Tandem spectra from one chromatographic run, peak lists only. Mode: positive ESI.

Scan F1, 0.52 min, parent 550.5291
Ion m/z	136.038	155.054	156.052	171.117	188.078	209.054	210.014	229.075	250.048	277.079	298.042	351.060	548.149	550.531
int	937	359	547	312	379	492	323	619	1000	296	329	307	621	878

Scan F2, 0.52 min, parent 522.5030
Ion m/z	118.065	120.024	120.059	136.038	137.039	147.051	148.033	181.064	209.056	232.041	247.084	250.049	251.052	298.036
int	35	46	28	968	44	42	36	68	55	39	50	1000	72	159

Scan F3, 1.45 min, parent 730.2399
Ion m/z	120.045	148.063	178.072	179.074	241.083	259.091	277.102	295.094	297.110	327.120	343.115	454.143	472.153	730.242
int	75	43	1000	96	42	49	72	85	188	52	66	46	42	190

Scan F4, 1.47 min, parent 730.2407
Ion m/z	120.043	148.041	178.072	179.076	196.061	259.092	295.095	297.109	298.113	323.087	327.120	343.113	388.135	730.241
int	99	56	1000	129	39	65	129	192	67	46	62	86	44	261

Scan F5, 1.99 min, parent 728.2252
Ion m/z	148.061	168.068	214.072	259.093	277.108	295.094	296.095	323.088	324.087	327.120	341.100	388.137	452.126	728.220
int	178	145	198	134	135	1000	228	300	121	646	267	139	171	327

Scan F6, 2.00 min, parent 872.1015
Ion m/z	156.079	189.084	249.119	251.044	251.083	252.086	253.088	268.133	272.123	465.701	644.010	644.111	645.012	869.413
int	36	33	43	23	320	59	24	20	21	29	1000	29	184	23

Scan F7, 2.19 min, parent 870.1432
Ion m/z	217.117	230.113	244.130	245.130	249.121	269.165	286.140	327.114	418.193	563.115	644.008	645.010	646.016	715.812
int	44	61	37	33	128	31	35	39	32	45	1000	159	32	36

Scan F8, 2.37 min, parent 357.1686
Ion m/z	84.041	86.093	110.068	120.077	129.100	138.087	139.047	141.098	155.115	156.075	166.082	181.058	181.092	183.109
int	669	500	1000	529	812	494	688	500	810	588	506	822	534	751

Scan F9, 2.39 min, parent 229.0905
Ion m/z	125.065	126.068	130.059	143.066	144.072	146.053	153.096	156.074	157.080	158.090	167.066	168.073	181.089	182.092
int	626	64	112	211	40	43	117	73	66	302	61	130	1000	114

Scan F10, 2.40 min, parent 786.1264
Ion m/z	136.055	155.075	171.067	189.077	250.082	286.120	341.109	348.053	349.058	359.119	421.069	439.081	440.083	784.292
int	1000	104	85	85	131	78	107	763	128	107	85	865	190	167

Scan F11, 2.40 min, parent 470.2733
Ion m/z	84.077	116.064	129.095	130.080	147.106	155.074	158.085	171.070	181.089	183.106	187.097	197.120	246.169	470.272
int	386	391	981	655	1000	731	427	413	442	586	438	561	438	997

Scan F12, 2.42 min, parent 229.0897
Ion m/z	84.076	91.048	125.064	126.067	130.058	143.066	146.052	153.097	154.056	156.071	158.089	168.072	181.088	183.092
int	130	120	551	128	222	512	120	138	190	206	807	387	1000	106

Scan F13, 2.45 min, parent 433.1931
Ion m/z	112.081	115.081	116.064	120.074	129.096	166.077	181.087	209.081	240.131	251.100	268.125	286.135	287.140	433.194
int	158	227	203	374	189	173	260	303	135	128	205	1000	141	750

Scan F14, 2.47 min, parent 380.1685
Ion m/z	110.063	120.071	129.094	130.041	136.067	183.113	195.065	200.140	213.073	215.126	255.093	272.117	315.158	375.156
int	262	231	228	392	298	274	241	211	224	297	255	1000	444	301

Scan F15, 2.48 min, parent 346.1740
Ion m/z	84.074	86.090	105.062	110.064	120.073	127.079	129.095	142.077	152.061	169.087	187.095	188.099	201.110	211.074
int	132	400	155	324	239	176	208	335	187	193	1000	166	280	122

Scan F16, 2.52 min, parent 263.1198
Ion m/z	91.047	93.063	103.046	116.062	120.072	121.075	160.099	170.056
int	27	41	184	199	1000	104	34	41

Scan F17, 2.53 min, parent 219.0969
Ion m/z	91.046	93.064	102.040	103.046	104.050	113.026	118.056	120.072	121.075	128.049	129.061	131.063	146.086	219.095
int	129	43	33	289	47	238	35	1000	133	135	63	78	281	32

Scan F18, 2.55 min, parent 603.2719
Ion m/z	130.041	136.066	147.067	169.122	197.115	227.088	233.113	244.113	245.116	261.105	360.167	407.164	504.208	603.271
int	36	69	147	135	178	57	60	1000	119	53	29	69	37	151

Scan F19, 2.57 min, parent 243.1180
Ion m/z	84.038	85.041	86.090	97.033	103.047	105.061	120.072	123.018	132.092	151.075	184.065	197.115	199.078	227.069
int	1000	123	615	151	101	124	211	206	317	103	130	141	135	720

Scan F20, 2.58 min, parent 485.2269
Ion m/z	84.038	86.090	120.073	132.093	147.067	197.115	198.118	217.118	225.109	227.070	243.118	244.115	245.078	341.159
int	89	144	98	562	58	1000	90	102	61	633	872	204	198	115

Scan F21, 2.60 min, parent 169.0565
Ion m/z	115.041	116.041	121.061	133.058	134.068	135.076	136.083	137.092	140.033	141.039	142.047	149.089	167.041	169.057
int	397	37	69	31	63	62	52	77	35	52	99	73	26	1000

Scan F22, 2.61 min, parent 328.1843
Ion m/z	86.088	110.056	112.074	116.056	120.067	129.086	156.058	164.087	169.112	183.091	183.130	215.115	229.128	230.130
int	52	61	48	99	61	113	51	49	59	65	88	157	1000	174

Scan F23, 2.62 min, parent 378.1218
Ion m/z	84.034	84.071	110.058	115.070	120.067	125.056	129.089	130.046	167.066	185.071	197.107	263.109	301.083	343.088
int	283	207	344	365	486	451	226	204	309	1000	207	623	646	360

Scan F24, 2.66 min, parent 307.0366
Ion m/z	93.017	96.053	108.027	120.025	123.059	124.067	136.017	183.976	186.004	204.011	213.079	241.070	242.074	307.036
int	236	330	331	645	699	987	290	512	648	685	366	1000	215	662

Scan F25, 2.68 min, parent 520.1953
Ion m/z	120.062	129.082	136.054	143.060	155.058	171.050	182.054	183.122	184.124	211.113	247.070	292.085	293.070	310.092
int	200	408	370	224	327	264	312	1000	200	402	462	703	557	229

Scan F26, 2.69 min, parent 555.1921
Ion m/z	120.062	127.067	129.082	147.056	155.058	171.051	185.062	189.057	197.097	234.073	244.056	277.111	279.050	331.111
int	507	475	1000	588	700	896	553	527	443	856	482	570	645	922

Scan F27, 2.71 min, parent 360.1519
Ion m/z	86.086	98.047	110.060	120.067	126.039	129.089	166.068	175.098	201.101	217.111	247.101	263.109	264.113	360.150
int	45	82	48	101	47	54	73	40	91	38	51	1000	197	118

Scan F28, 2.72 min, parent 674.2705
Ion m/z	136.060	143.102	147.060	155.064	171.092	227.078	233.102	244.102	245.105	261.093	268.134	407.144	504.188	505.189
int	20	24	113	21	27	35	106	1000	114	75	49	41	131	35

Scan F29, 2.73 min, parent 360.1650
Ion m/z	86.089	98.053	116.061	120.072	126.045	166.075	167.070	195.098	201.108	213.108	217.116	263.120	264.123	360.166
int	23	82	46	108	60	45	40	41	27	24	46	1000	114	116

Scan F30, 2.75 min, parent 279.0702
Ion m/z	91.048	92.043	107.041	108.036	119.040	120.069	122.063	124.077	136.065	156.000	186.020	204.030	204.124	213.096
int	190	514	771	631	246	164	233	1000	974	316	481	459	217	213

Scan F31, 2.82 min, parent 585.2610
Ion m/z	115.074	129.089	148.045	169.115	171.059	197.108	198.104	214.133	226.095	325.151	339.167	469.178	486.203	585.263
int	227	191	183	233	265	348	329	176	1000	224	252	181	417	343

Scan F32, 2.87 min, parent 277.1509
Ion m/z	84.038	103.047	108.038	120.072	121.074	130.039	147.067	166.073	169.123	183.137	186.078	211.130	227.085	244.114
int	121	76	49	1000	100	127	46	73	63	92	59	119	49	49

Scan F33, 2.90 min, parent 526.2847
Ion m/z	116.061	155.071	169.122	183.136	197.115	211.129	215.123	217.103	294.158	310.189	312.169	411.229	427.224	526.285
int	299	275	566	1000	924	696	217	748	186	258	704	514	226	200

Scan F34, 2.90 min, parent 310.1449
Ion m/z	84.074	110.064	120.072	129.094	130.077	147.102	217.118	226.139	244.148	249.071	262.078	263.079	264.096	308.081
int	349	215	451	348	449	551	558	337	1000	214	456	256	278	361

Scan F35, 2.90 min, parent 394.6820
Ion m/z	84.038	86.090	102.047	112.078	132.092	197.115	199.094	227.088	241.112	242.115	258.138	269.105	286.131	371.212
int	177	196	196	288	260	264	214	186	1000	151	315	375	698	493

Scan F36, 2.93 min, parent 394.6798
Ion m/z	102.046	112.078	129.093	132.091	136.064	157.094	197.114	199.095	227.086	241.111	258.138	269.101	286.128	371.210
int	216	260	209	230	381	239	260	238	241	1000	285	350	599	444

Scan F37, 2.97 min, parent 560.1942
Ion m/z	120.064	129.085	141.083	169.075	170.078	171.052	217.104	245.081	246.084	247.081	298.114	316.121	392.127	560.192
int	157	53	275	365	30	28	69	1000	105	24	46	56	76	82

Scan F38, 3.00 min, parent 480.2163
Ion m/z	120.065	127.069	129.084	155.061	156.062	183.125	184.129	211.116	240.139	252.101	268.129	337.179	338.180	365.169
int	68	183	69	1000	91	618	99	116	175	197	112	455	96	192

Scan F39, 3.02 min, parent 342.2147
Ion m/z	84.075	86.090	98.054	103.046	107.038	110.066	120.073	126.046	132.093	167.140	183.137	211.126	229.139	230.141
int	49	118	38	34	26	42	42	35	28	27	123	34	1000	125

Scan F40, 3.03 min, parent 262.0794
Ion m/z	190.053	207.078	216.053	217.061	218.066	219.077	220.080	235.071	236.074	244.071	245.068	249.074	262.080
int	21	15	59	578	125	216	49	84	16	31	14	27	1000

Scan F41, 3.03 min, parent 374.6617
Ion m/z	84.074	120.072	129.094	130.077	147.102	167.070	185.080	186.081	188.057	217.118	233.079	244.149	252.120	315.148
int	216	296	387	256	457	1000	505	189	182	435	189	984	247	186

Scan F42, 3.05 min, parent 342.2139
Ion m/z	84.038	84.074	86.090	116.062	120.071	129.091	132.093	181.123	183.137	185.111	197.114	226.097	229.139	230.143
int	93	101	196	187	56	85	67	55	168	64	112	58	1000	150

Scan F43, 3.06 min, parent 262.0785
Ion m/z	103.045	107.041	120.073	175.105	190.052	207.078	216.053	217.061	218.065	219.076	220.080	235.070	244.071	262.079
int	33	34	29	28	33	32	52	675	158	332	57	137	47	1000

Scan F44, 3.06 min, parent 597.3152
Ion m/z	110.062	129.092	143.108	155.071	171.065	183.137	211.130	217.104	245.112	268.147	294.158	312.169	427.224	594.298
int	229	280	195	227	323	1000	579	529	186	230	234	778	361	184

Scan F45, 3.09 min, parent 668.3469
Ion m/z	126.045	183.137	195.099	211.129	244.112	248.106	308.176	312.167	409.214	421.248	458.227	555.273	556.275	668.347
int	114	531	108	513	166	254	255	147	161	127	219	1000	228	570

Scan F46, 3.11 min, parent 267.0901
Ion m/z	84.074	103.046	109.057	110.064	120.072	121.075	129.091	130.056	144.069	147.079	159.079	166.071	179.109	267.092
int	95	302	89	224	1000	122	106	154	335	139	194	89	114	130

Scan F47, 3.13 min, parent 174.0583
Ion m/z	78.993	81.038	82.049	95.053	96.059	107.004	108.009	109.020	118.022	132.064	136.005	136.028	137.013	148.027
int	84	261	130	854	160	335	122	159	141	114	146	78	1000	98

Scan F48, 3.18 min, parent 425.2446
Ion m/z	116.062	120.072	155.071	169.121	183.136	184.139	197.115	211.129	212.132	215.123	217.117	244.149	310.190	337.199
int	281	151	286	954	938	127	497	1000	135	163	189	172	190	182

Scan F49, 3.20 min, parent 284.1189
Ion m/z	91.048	98.052	105.064	120.072	125.066	130.056	131.059	132.070	138.045	159.081	169.042	199.048	217.116	245.111
int	43	85	53	249	50	1000	157	51	56	52	47	67	58	129

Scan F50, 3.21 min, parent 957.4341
Ion m/z	217.103	226.103	314.149	315.151	323.148	406.180	434.172	435.174	436.224	524.269	531.216	616.300	644.292	645.295
int	90	190	1000	190	48	56	240	55	103	84	107	88	196	67

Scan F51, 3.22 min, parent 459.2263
Ion m/z	98.052	126.046	127.078	155.070	167.105	169.122	195.098	197.080	197.114	213.108	263.121	264.123	360.166	361.169
int	66	84	74	60	39	281	63	38	160	40	1000	171	620	125

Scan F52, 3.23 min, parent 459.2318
Ion m/z	98.054	120.074	126.047	127.079	155.072	166.077	169.123	195.100	197.117	263.124	264.126	360.170	361.172	362.174
int	90	33	107	42	45	46	296	55	216	1000	179	717	146	35

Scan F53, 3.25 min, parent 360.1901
Ion m/z	86.091	102.051	110.064	120.073	132.093	136.054	138.081	149.097	155.108	177.091	183.101	184.085	201.112	202.115
int	294	82	70	159	97	174	170	85	175	74	125	155	1000	188

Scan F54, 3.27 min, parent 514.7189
Ion m/z	148.052	157.051	159.084	167.072	175.061	183.139	184.098	195.066	203.056	212.091	235.082	274.088	306.088	419.167
int	471	241	170	227	277	662	300	190	252	1000	187	194	190	297

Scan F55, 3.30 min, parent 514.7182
Ion m/z	86.091	110.063	127.078	129.096	136.067	143.109	153.093	155.072	183.140	187.095	201.097	229.087	263.117	419.166
int	498	690	582	1000	546	532	569	851	915	531	513	958	524	651

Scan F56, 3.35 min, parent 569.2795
Ion m/z	86.092	120.077	129.095	130.057	132.073	143.073	155.073	169.125	170.050	171.066	284.124	285.126	302.153	569.280
int	84	88	92	547	77	83	107	115	191	86	650	178	119	1000

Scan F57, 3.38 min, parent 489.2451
Ion m/z	116.063	120.074	127.080	129.095	136.068	155.072	158.084	169.124	175.109	195.065	197.116	227.092	411.211	428.236
int	171	261	222	266	149	239	177	1000	342	176	258	193	195	479

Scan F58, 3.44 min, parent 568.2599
Ion m/z	169.123	170.125	195.065	197.116	198.119	213.075	231.155	241.066	255.080	284.106	292.110	328.202	338.113	409.181
int	1000	123	60	302	54	65	78	99	80	55	54	227	264	85

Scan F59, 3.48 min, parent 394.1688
Ion m/z	86.089	103.046	110.064	120.072	129.090	130.056	134.088	136.064	166.069	176.060	189.089	201.109	218.065	235.092
int	47	43	49	1000	54	62	54	45	44	48	95	104	87	318

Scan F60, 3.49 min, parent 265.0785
Ion m/z	120.071	123.083	167.048	185.055	205.063	206.070	207.076	208.083	218.067	219.077	220.081	235.070	247.069	265.078
int	100	55	144	112	130	1000	353	101	83	233	65	94	339	536

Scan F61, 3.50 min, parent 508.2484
Ion m/z	120.073	129.093	136.067	147.103	155.071	183.137	215.123	217.119	233.113	243.116	244.149	252.117	337.199	365.191
int	667	475	1000	304	731	675	329	762	312	369	766	348	727	447

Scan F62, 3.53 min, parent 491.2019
Ion m/z	104.046	116.063	120.073	129.096	136.068	181.086	201.098	201.110	217.121	229.090	229.141	245.112	263.122	376.145
int	491	396	1000	201	406	202	406	492	878	372	597	614	349	603

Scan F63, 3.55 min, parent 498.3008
Ion m/z	86.092	120.074	127.080	155.073	156.076	183.140	209.119	211.132	231.157	240.158	268.151	269.154	339.219	367.213
int	35	62	418	1000	74	82	35	43	49	169	257	46	78	41

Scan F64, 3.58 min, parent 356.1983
Ion m/z	84.040	86.091	129.058	129.095	130.059	132.094	133.095	136.069	141.059	152.097	169.124	197.118	198.120	249.086
int	242	654	550	50	44	283	39	39	42	58	96	1000	148	35

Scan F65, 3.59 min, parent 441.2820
Ion m/z	86.092	120.074	126.045	136.069	169.125	183.138	184.140	197.117	211.133	229.141	231.159	245.175	328.200	345.167
int	151	823	174	289	718	1000	161	505	580	150	244	134	226	150

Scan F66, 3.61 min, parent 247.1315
Ion m/z	91.048	93.066	103.048	105.064	113.027	117.063	119.065	120.074	121.078	142.069	156.081	174.118	175.121	202.112
int	97	71	391	127	278	112	52	1000	104	48	89	667	72	59

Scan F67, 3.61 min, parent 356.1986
Ion m/z	82.974	84.040	86.092	96.088	120.076	127.077	129.059	129.094	132.096	169.124	197.118	198.121	277.097	311.119
int	162	639	686	194	373	177	812	227	383	207	1000	321	199	177

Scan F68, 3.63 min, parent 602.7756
Ion m/z	104.048	116.064	120.074	129.096	181.089	183.141	197.119	211.133	217.123	226.144	227.091	279.118	326.156	376.150
int	536	916	325	476	402	387	337	393	434	691	1000	487	352	338

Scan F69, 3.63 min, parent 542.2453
Ion m/z	84.075	120.075	129.096	136.069	169.125	181.088	197.119	217.122	226.146	245.118	263.126	264.128	366.162	405.159
int	279	520	411	376	585	220	180	353	441	231	1000	229	185	219

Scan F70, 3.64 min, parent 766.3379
Ion m/z	116.065	129.097	155.110	169.125	217.122	226.143	227.092	245.105	284.143	326.153	415.179	441.215	659.287	744.846
int	483	390	340	385	354	637	1000	480	432	481	544	288	355	283

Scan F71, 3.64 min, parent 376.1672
Ion m/z	86.091	116.066	120.075	129.095	136.068	170.052	197.119	205.123	229.142	233.119	261.113	265.107	329.220	342.160
int	162	177	561	199	318	1000	185	156	260	175	161	159	173	167

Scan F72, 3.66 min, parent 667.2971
Ion m/z	116.065	129.095	167.074	169.127	185.084	197.120	217.124	226.144	227.093	233.084	245.116	261.078	326.156	389.200
int	722	275	454	223	638	271	1000	771	959	603	448	272	273	228

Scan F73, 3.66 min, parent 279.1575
Ion m/z	91.051	103.049	119.064	120.075	121.078	132.072	144.072	178.074
int	25	183	21	1000	130	49	21	42

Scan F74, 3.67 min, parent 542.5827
Ion m/z	110.066	120.074	129.096	136.070	169.089	169.125	181.090	197.119	211.136	217.124	226.146	263.127	341.165	433.220
int	250	506	620	549	455	481	312	365	288	324	407	1000	346	249

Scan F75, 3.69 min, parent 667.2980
Ion m/z	116.065	129.097	136.069	185.084	211.133	217.122	226.144	227.092	229.142	233.084	245.117	326.157	357.193	389.197
int	1000	428	350	620	393	940	737	897	318	541	305	273	366	347

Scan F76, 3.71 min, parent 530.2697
Ion m/z	86.091	120.075	127.080	141.094	155.074	156.077	183.140	186.114	217.122	229.144	230.147	263.127	284.115	285.109
int	51	118	347	52	631	72	72	81	53	1000	123	63	87	48

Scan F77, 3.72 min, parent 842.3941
Ion m/z	110.067	120.075	155.074	171.068	183.140	224.115	227.093	229.142	373.193	603.316	604.320	744.316	745.344	842.396
int	43	67	53	72	54	77	58	56	50	99	50	49	76	1000

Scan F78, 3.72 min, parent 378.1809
Ion m/z	86.090	119.043	120.075	141.097	146.054	157.063	159.079	175.106	188.107	217.128	245.119	265.101	266.107	378.179
int	233	191	1000	235	202	196	365	184	196	209	184	682	188	351

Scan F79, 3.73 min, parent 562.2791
Ion m/z	120.078	129.099	169.129	197.124	209.088	217.129	226.150	245.121	263.133	264.136	326.163	389.205	536.273	537.271
int	482	279	185	178	130	221	396	188	1000	254	234	136	327	132

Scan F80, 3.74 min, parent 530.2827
Ion m/z	110.068	120.078	127.083	129.097	132.099	141.098	155.078	156.081	186.119	219.126	229.149	230.151	284.118	397.198
int	89	260	385	88	96	102	686	110	199	88	1000	201	355	108

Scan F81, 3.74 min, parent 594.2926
Ion m/z	115.083	150.054	169.129	181.093	183.145	198.119	209.087	226.113	278.142	296.154	323.161	434.192	436.243	544.263
int	449	436	226	747	283	420	742	1000	582	264	441	637	209	390

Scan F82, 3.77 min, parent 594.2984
Ion m/z	115.084	150.056	181.094	183.146	198.121	209.089	226.115	278.145	296.154	323.165	406.199	434.193	436.246	544.267
int	492	339	701	339	370	766	1000	370	335	346	305	500	301	425

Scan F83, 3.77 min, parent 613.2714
Ion m/z	120.079	129.100	181.094	209.088	453.206	475.213	498.220	502.735	524.750	525.251	525.745	547.755	548.254	613.271
int	320	245	358	270	260	365	271	260	473	351	297	678	505	1000

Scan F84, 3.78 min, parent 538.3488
Ion m/z	84.079	120.078	129.100	136.072	169.131	183.146	197.125	211.140	217.130	226.151	229.151	245.125	263.134	264.136
int	304	292	443	331	342	254	236	329	367	369	387	221	1000	221

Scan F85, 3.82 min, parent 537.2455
Ion m/z	84.076	120.074	129.095	136.068	169.124	197.118	217.121	226.143	240.121	245.115	263.124	264.127	326.152	389.162
int	295	444	582	424	440	300	410	552	242	197	1000	193	200	183

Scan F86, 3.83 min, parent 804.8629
Ion m/z	84.076	120.074	129.095	166.077	169.126	215.112	217.119	226.143	263.124	264.128	326.149	389.162	633.273	804.863
int	131	134	177	176	128	117	126	151	1000	170	109	161	111	349

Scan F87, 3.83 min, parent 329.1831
Ion m/z	120.073	132.058	166.077	169.126	171.140	172.138	181.121	197.117	199.133	224.095	263.122	264.133	280.185	296.180
int	467	86	77	223	1000	159	83	174	942	87	410	74	137	88

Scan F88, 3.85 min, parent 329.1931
Ion m/z	98.063	103.052	110.090	120.078	121.078	130.059	171.145	197.122	199.141	223.087	263.132	284.114	294.126	329.188
int	151	153	139	745	128	115	1000	228	685	121	319	213	123	182

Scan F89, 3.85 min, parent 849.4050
Ion m/z	120.077	126.051	129.100	147.072	169.128	244.123	245.125	263.133	341.172	342.176	474.196	488.238	673.314	684.326
int	82	67	57	110	78	447	86	143	1000	187	116	71	61	201

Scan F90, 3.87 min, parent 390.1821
Ion m/z	84.040	86.091	103.048	120.075	121.078	130.058	132.096	141.060	158.089	166.077	186.082	197.118	231.101	232.104
int	75	120	36	1000	117	33	72	22	24	69	153	90	241	37

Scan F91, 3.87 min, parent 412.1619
Ion m/z	84.077	120.075	129.094	152.023	152.061	188.059	197.118	227.070	253.080	255.066	265.102	299.084	300.087	412.161
int	80	279	114	90	85	170	103	193	135	139	270	605	115	1000

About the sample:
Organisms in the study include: Staphylococcus aureus, Staphylococcus haemolyticus, Acinetobacter pittii, Pantoea conspicua
Mass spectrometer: maXis
Material: bacterial isolate extract
Extract: 50% methanol
Method: C18 reversed phase, positive mode, maXis Impact
Project: Metabolome vs Metagenome Project
Tags: Bacteria, ISS
